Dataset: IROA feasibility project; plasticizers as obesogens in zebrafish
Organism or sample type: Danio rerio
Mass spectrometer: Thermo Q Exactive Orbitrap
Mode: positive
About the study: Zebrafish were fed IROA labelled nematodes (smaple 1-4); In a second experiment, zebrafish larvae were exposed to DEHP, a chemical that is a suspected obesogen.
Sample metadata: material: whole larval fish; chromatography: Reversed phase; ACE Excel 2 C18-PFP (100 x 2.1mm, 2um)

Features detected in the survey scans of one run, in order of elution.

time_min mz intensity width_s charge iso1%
11.54 151.075 1.9e5 4 1 10
11.54 172.169 5.1e4 3 - -
11.55 73.532 5.5e4 1 - -
11.55 230.247 4.7e4 3 - -
11.56 84.960 7.6e4 60 - -
11.56 208.039 5.5e4 69 - -
11.57 343.295 1.4e5 3 1 20
11.57 169.159 8.3e4 9 1 13
11.57 73.532 5.5e4 5 - -
11.58 376.201 2.9e5 3 1 27
11.58 89.507 1.0e5 3 - -
11.59 229.143 9.6e4 3 - -
11.59 392.226 8.0e4 2 1 24
11.59 397.183 5.5e4 3 1 23
11.59 102.061 6.5e4 20 - -
11.59 83.517 4.7e4 6 - -
11.59 90.548 4.4e4 20 - -
11.60 79.018 2.7e5 3 - -
11.60 92.522 1.9e5 51 - -
11.60 272.221 4.9e4 2 1 16
11.60 193.973 4.4e4 47 - -
11.61 152.947 4.4e4 47 - -
11.63 137.132 1.4e5 3 1 12
11.64 145.122 8.8e4 3 - -
11.64 289.236 8.3e4 3 1 21
11.64 73.065 6.3e4 3 - -
11.65 295.227 3.4e5 3 1 20
11.65 169.122 5.6e4 9 - -
11.66 353.228 3.1e5 4 1 20
11.66 205.614 2.3e5 4 2 20
11.66 255.158 1.2e5 2 1 18
11.66 272.185 5.0e4 2 1 20
11.67 313.236 2.9e5 4 1 19
11.67 185.115 6.6e4 129 - -
11.68 353.156 1.9e5 3 1 17
11.68 113.059 1.3e5 3 - -
11.69 348.201 3.5e5 3 1 19
11.69 225.148 1.7e5 2 1 13
11.69 79.018 2.7e5 7 - -
11.70 186.019 4.6e4 53 - -
11.72 73.532 5.0e4 5 - -
11.72 83.517 4.5e4 12 - -
11.73 109.101 5.8e4 5 - -
11.74 279.158 4.7e4 4 1 21
11.75 79.018 2.5e5 4 - -
11.75 155.106 1.3e5 4 1 11
11.75 102.007 6.7e4 14 - -
11.75 247.130 4.9e4 3 - -
11.78 89.507 1.0e5 6 - -
11.78 295.190 7.8e4 2 1 20
11.78 213.148 1.2e5 3 1 15
11.80 79.018 2.4e5 3 - -
11.80 98.014 7.1e4 252 - -
11.81 304.175 1.4e5 3 - -
11.81 113.060 1.4e5 3 - -
11.81 89.507 9.3e4 5 - -
11.81 837.257 5.8e4 2 1 40
11.81 309.130 2.2e5 3 1 16
11.81 299.185 4.9e4 3 1 19
11.84 172.169 6.7e4 3 - -
11.86 79.018 2.3e5 5 - -
11.87 209.154 1.1e5 3 1 16
11.87 82.022 1.1e5 6 - -
11.87 317.149 8.6e4 3 1 22
11.88 90.506 5.7e4 2 - -
11.89 188.062 6.1e4 3 2 22
11.89 89.507 8.1e4 1 - -
11.92 88.023 1.2e5 9 - -
11.92 82.022 1.0e5 6 - -
11.92 89.507 1.0e5 2 - -
11.92 482.370 1.9e5 5 1 29
11.92 186.185 6.2e4 3 - -
11.92 90.507 5.0e4 4 - -
11.93 171.138 1.5e5 4 1 9
11.93 465.340 5.2e4 5 1 29
11.93 102.061 6.0e4 27 - -
11.96 79.018 2.2e5 3 - -
11.96 90.506 5.1e4 6 - -
11.97 139.111 9.8e4 3 1 9
11.97 157.122 1.3e5 3 1 10
11.98 169.159 7.5e4 3 1 13
12.00 229.179 5.2e4 2 - -
12.01 293.174 5.2e4 3 1 21
12.01 259.190 7.2e4 2 - -
12.01 255.158 6.1e4 3 1 15
12.01 94.065 4.5e4 64 - -
12.04 367.332 7.3e4 3 1 26
12.05 209.190 8.6e4 5 - -
12.06 172.169 1.4e5 2 1 10
12.06 89.507 9.5e4 6 - -
12.07 82.022 9.3e4 40 - -
12.07 194.118 5.4e4 257 - -
12.08 111.522 6.3e4 125 - -
12.09 102.008 5.2e4 1 - -
12.09 185.153 6.6e4 6 - -
12.09 79.018 2.1e5 2 - -
12.09 90.507 5.4e4 17 - -
12.09 183.137 5.2e4 6 1 19
12.11 219.138 8.8e4 3 1 15
12.11 156.042 1.6e5 45 - -
12.11 199.093 9.0e4 2 2 27
12.11 181.086 7.8e4 3 1 12
12.12 262.143 3.3e5 2 1 16
12.12 203.107 2.2e5 2 1 14
12.12 161.096 7.9e4 3 - -
12.12 219.606 9.7e4 2 2 25
12.12 328.210 7.8e4 2 1 21
12.16 88.023 1.2e5 5 - -
12.16 89.507 8.0e4 1 - -
12.17 79.018 2.3e5 7 - -
12.17 216.096 7.0e4 3 2 21
12.17 293.174 4.7e4 6 - -
12.18 333.166 1.7e5 2 1 18
12.20 209.154 2.5e5 4 1 15
12.20 89.507 8.5e4 2 - -
12.20 153.127 6.7e4 4 - -
12.20 317.279 5.5e4 3 - -
12.21 309.169 9.3e4 3 1 21
12.22 135.080 1.0e5 7 - -
12.22 102.061 4.9e4 19 - -
12.24 227.200 7.9e4 2 1 16
12.24 73.532 4.4e4 32 - -
12.24 89.507 8.0e4 4 - -
12.24 285.205 6.4e4 5 1 20
12.25 88.023 1.3e5 19 - -
12.25 79.018 2.1e5 6 - -
12.27 373.294 4.5e4 2 - -
12.28 102.007 4.6e4 7 - -
12.28 102.062 4.5e4 5 - -
12.29 295.190 6.3e4 3 1 24
12.30 540.411 1.7e5 5 1 32
12.30 89.507 7.7e4 2 - -
12.30 90.507 4.6e4 2 - -
12.30 102.005 4.6e4 12 - -
12.31 318.300 1.1e5 3 1 20
12.32 82.537 1.8e5 19 - -
12.32 89.507 7.5e4 2 - -
12.34 373.294 7.3e4 2 1 21
12.34 413.288 1.1e5 3 1 23
12.34 391.306 5.8e4 2 1 24
12.35 171.138 2.1e5 6 1 12
12.36 255.195 6.1e4 3 1 15
12.36 183.174 6.0e4 8 1 17
12.36 277.177 5.4e4 4 1 19
12.37 79.018 1.9e5 3 - -
12.37 111.117 1.4e5 3 1 9
12.37 89.507 7.5e4 3 - -
12.37 239.162 6.2e4 3 - -
12.37 327.006 2.6e5 3 1 11
12.37 331.002 8.0e4 3 1 10
12.37 348.988 6.5e4 3 - -
12.38 290.268 7.6e4 3 1 18
12.38 350.987 6.4e4 3 - -
12.39 186.221 1.7e5 3 1 12
12.39 90.507 5.5e4 59 - -
12.41 245.077 2.7e5 3 1 15
12.41 149.023 1.8e5 3 1 8
12.42 163.132 1.4e5 3 1 12
12.42 359.238 1.2e5 3 1 24
12.42 103.075 5.7e4 3 - -
12.45 79.018 2.0e5 2 - -
12.46 191.143 2.0e5 3 1 17
12.46 213.148 1.3e5 3 1 13
12.46 195.138 7.9e4 3 1 12
12.46 89.507 7.5e4 6 - -
12.48 79.018 1.9e5 5 - -
12.49 273.206 5.0e4 2 - -
12.50 376.201 1.9e5 4 1 24
12.51 311.185 1.2e5 3 1 22
12.51 288.253 7.1e4 2 1 15
12.51 310.234 4.4e4 2 1 23
12.52 89.507 7.1e4 5 - -
12.54 228.120 2.3e5 2 2 24
12.54 414.214 1.7e5 2 1 22
12.54 434.310 8.5e4 3 1 23
12.54 419.302 7.9e4 3 1 26
12.54 773.496 7.8e4 2 1 53
12.54 768.538 7.7e4 2 1 56
12.54 405.286 4.9e4 2 1 27
12.54 108.536 4.5e4 6 - -
12.55 88.023 1.2e5 37 - -
12.56 243.194 5.5e4 2 - -
12.57 200.201 1.9e5 5 1 15
12.57 217.180 9.5e4 3 1 16
12.58 111.117 3.9e5 3 1 10
12.58 82.537 1.4e5 16 - -
12.58 193.122 1.2e5 3 1 13
12.59 92.522 8.0e4 35 - -
12.59 526.294 6.6e4 3 1 30
12.60 79.018 1.7e5 2 - -
12.60 244.263 1.3e5 3 1 15
12.61 235.132 4.9e4 14 - -
12.61 181.122 1.1e5 3 1 13
12.61 241.143 8.0e4 3 - -
12.63 502.291 1.7e5 3 1 33
12.63 279.192 6.6e4 3 1 18
12.63 257.210 6.2e4 3 1 16
12.64 202.085 7.9e4 3 1 18
12.64 357.120 5.1e4 2 1 28
12.64 341.146 3.9e5 3 1 18
12.64 263.102 3.5e5 3 1 13
12.64 478.292 5.7e4 3 1 30
12.65 85.101 6.2e4 3 - -
12.65 272.257 2.5e5 3 1 18
12.65 598.449 9.2e4 5 1 34
12.66 89.507 6.7e4 5 - -
12.66 79.018 1.5e5 2 - -
12.68 295.189 2.8e5 3 1 18
12.68 330.227 8.2e4 2 1 19
12.68 239.127 4.9e4 3 - -
12.68 335.218 1.3e5 4 1 24
12.68 200.201 9.1e4 5 1 13
12.68 313.236 7.9e4 4 1 18
12.68 217.104 5.0e4 3 - -
12.68 335.184 4.3e4 3 - -
12.69 288.289 9.7e4 3 1 16
12.70 302.135 2.9e5 2 1 18
12.70 120.081 1.3e5 2 1 9
12.71 79.018 1.6e5 2 - -
12.71 299.257 8.2e4 3 - -
12.71 236.222 6.3e4 3 1 19
12.72 219.195 1.1e5 3 1 15
12.74 244.226 4.8e4 2 - -
12.75 79.018 1.5e5 2 - -
12.75 200.237 6.1e4 3 1 16
12.76 186.185 5.9e4 3 - -
12.76 478.292 4.7e4 3 1 31
12.76 526.294 4.3e4 3 - -
12.77 208.099 3.4e5 3 2 23
12.77 502.291 1.6e5 3 1 26
12.77 196.591 8.5e4 2 2 20
12.77 339.153 5.5e4 3 1 20
12.77 225.148 7.6e4 3 1 15
12.77 432.238 7.4e4 3 - -
12.77 460.269 4.4e4 3 1 39
12.78 437.194 2.3e5 3 1 28
12.78 415.212 1.1e5 3 1 29
12.78 453.166 5.9e4 3 1 27
12.78 281.247 1.5e5 3 1 17
12.78 299.257 1.4e5 3 1 17
12.79 79.018 1.6e5 4 - -
12.79 339.250 5.6e4 3 1 22
12.79 334.294 4.5e4 2 - -
12.79 171.138 1.2e5 3 1 11
12.79 315.093 6.9e4 2 1 29
12.79 153.127 6.8e4 3 - -
12.80 297.081 2.5e5 3 1 27
12.80 223.063 2.0e5 3 - -
12.80 332.119 1.5e5 3 1 28
12.80 197.537 1.1e5 2 2 24
12.80 219.175 1.1e5 3 1 16
12.80 89.507 6.7e4 7 - -
12.82 70.013 1.7e5 30 - -
12.83 79.018 1.4e5 3 - -
12.84 183.174 4.9e4 10 - -
12.85 544.341 1.4e5 4 1 33
12.85 205.158 4.3e4 34 - -
12.85 104.107 2.6e5 6 - -
12.87 227.200 1.8e5 3 1 15
12.87 249.182 1.4e5 3 1 12
12.87 520.338 1.0e5 4 1 32
12.87 244.226 4.8e4 3 - -
12.88 200.201 1.2e5 3 1 15
12.88 227.128 1.3e5 3 1 13
12.88 227.164 1.1e5 3 1 14
12.88 249.110 9.6e4 3 1 15
12.88 338.289 4.4e4 3 1 26
12.89 79.018 1.4e5 2 - -
12.89 209.154 4.6e4 4 - -
12.90 82.537 1.2e5 11 - -
12.90 251.164 2.6e5 3 1 15
12.90 89.507 5.7e4 4 - -
12.91 231.158 5.7e4 3 1 16
12.91 223.169 5.1e4 35 1 20
12.91 253.141 5.0e4 3 - -
12.92 299.220 1.3e5 2 1 15
12.92 277.237 1.2e5 2 1 19
12.92 294.262 1.2e5 2 1 18
12.92 288.289 5.8e4 3 1 16
12.93 323.218 6.7e4 7 1 19
12.93 528.410 5.9e4 6 1 32
12.94 89.507 6.4e4 7 - -
12.96 185.153 9.3e4 7 1 13
12.96 265.179 9.2e4 3 1 17
12.96 258.279 1.5e5 3 1 16
12.96 219.138 1.3e5 2 2 25
12.96 334.294 1.2e5 2 1 21
12.97 339.250 2.9e5 2 1 20
12.97 317.268 2.4e5 2 1 19
12.97 79.018 1.4e5 2 - -
12.97 484.382 1.0e5 6 1 25
12.97 263.237 6.6e4 3 1 19
12.98 233.210 2.9e5 3 1 14
12.98 250.238 7.8e4 3 1 18
12.99 241.107 8.0e4 2 1 18
12.99 215.163 5.8e4 3 1 16
12.99 200.201 4.4e4 3 - -
13.00 233.190 1.1e5 3 1 21
13.02 227.200 7.5e4 3 1 12
13.02 440.358 1.7e5 6 1 22
13.03 378.213 5.0e4 2 1 23
13.04 568.337 6.6e4 3 1 31
13.04 256.263 5.0e4 4 1 18
13.04 259.189 3.6e5 3 1 15
13.04 307.188 5.9e4 24 - -
13.04 281.172 5.6e4 3 1 22
13.07 396.332 2.0e5 9 1 23
13.07 197.190 7.4e4 10 - -
13.07 401.288 7.3e4 6 1 25
13.07 379.303 5.0e4 6 1 26
13.09 79.018 1.3e5 5 - -
13.10 179.107 2.9e5 3 1 12
13.10 252.196 4.3e4 3 1 18
13.12 335.279 1.4e5 9 1 20
13.12 357.261 1.1e5 6 1 22
13.12 89.507 5.5e4 2 - -
13.13 352.304 2.5e5 6 1 20
13.14 196.151 3.4e5 3 - -
13.14 295.189 2.9e5 3 1 19
13.14 317.172 1.5e5 3 1 20
13.14 217.122 1.1e5 5 1 13
13.16 197.153 1.8e5 3 1 15
13.16 214.253 1.2e5 4 1 17
13.16 313.233 2.0e5 10 1 19
13.17 308.279 2.4e5 5 1 17
13.17 484.382 5.5e4 3 1 26
13.17 291.253 2.0e5 5 1 18
13.18 89.506 4.8e4 3 - -
13.19 105.033 5.4e4 3 - -
13.20 163.075 6.5e4 3 1 11
13.20 440.358 8.8e4 4 1 24
13.20 221.117 5.5e4 3 1 14
13.20 89.507 5.2e4 2 - -
13.21 253.179 7.1e4 3 1 18
13.23 199.169 1.1e5 3 1 13
13.23 89.506 5.2e4 2 - -
13.24 269.209 1.8e5 6 1 17
13.24 247.226 1.2e5 5 1 17
13.24 107.049 9.4e4 2 1 8
13.24 79.018 1.1e5 2 - -
13.24 149.059 8.2e4 2 1 12
13.24 205.122 7.7e4 3 1 15
13.25 230.248 3.0e5 4 1 15
13.26 115.075 4.9e4 4 - -
13.27 396.333 1.2e5 4 1 23
13.27 89.507 4.7e4 4 - -
13.28 79.018 1.0e5 3 - -
13.28 193.123 4.3e4 3 1 12
13.29 259.189 7.2e4 3 1 16
13.31 315.195 4.4e4 2 1 21
13.32 352.304 1.5e5 4 1 19
13.32 357.261 5.9e4 4 1 24
13.32 255.232 4.7e4 3 - -
13.32 335.279 7.0e4 4 1 27
13.33 79.018 9.8e4 1 - -
13.33 336.327 5.9e4 24 - -
13.34 129.070 5.1e4 3 - -
13.35 221.117 1.1e5 3 1 15
13.35 79.018 1.0e5 2 - -
13.35 193.123 4.4e4 3 - -
13.36 378.213 7.0e4 3 1 24
13.36 383.166 1.9e5 3 1 20
13.36 313.234 1.3e5 4 1 19
13.36 291.252 1.1e5 4 1 17
13.36 89.507 4.7e4 3 - -
13.37 308.279 1.3e5 4 1 21
13.39 267.172 1.8e5 3 1 13
13.39 289.154 4.6e4 2 - -
13.39 70.013 1.0e5 29 - -
13.40 149.059 9.1e4 3 1 11
13.40 178.568 8.8e4 3 2 29
13.40 121.028 4.5e4 3 - -
13.41 79.018 1.0e5 6 - -
13.41 89.507 4.8e4 3 - -
13.44 200.201 1.2e5 3 1 14
13.45 396.333 1.1e5 3 1 22
13.46 378.213 6.7e4 3 1 19
13.46 301.216 1.1e5 2 1 23
13.47 247.226 8.5e4 6 1 19
13.48 182.190 4.8e4 3 - -
13.48 269.209 1.7e5 5 1 16
13.49 89.507 4.5e4 5 - -
13.50 81.521 3.1e5 1 - -
13.51 167.143 5.0e4 3 - -
13.51 185.153 1.0e5 3 1 14
13.51 249.184 9.5e4 3 1 17
13.52 335.279 2.6e5 3 1 23
13.52 357.261 2.2e5 3 1 20
13.52 79.018 8.1e4 1 - -
13.52 355.224 5.9e4 2 1 18
13.53 81.521 3.3e5 2 - -
13.54 79.018 8.5e4 2 - -
13.54 167.034 3.4e5 3 1 9
13.56 81.521 3.1e5 1 - -
13.56 155.070 6.9e4 3 - -
13.56 225.148 3.7e5 3 1 14
13.57 79.018 8.1e4 1 - -
13.58 337.103 3.3e5 3 1 21
13.58 149.059 1.6e5 3 1 11
13.58 315.122 5.3e4 3 1 16
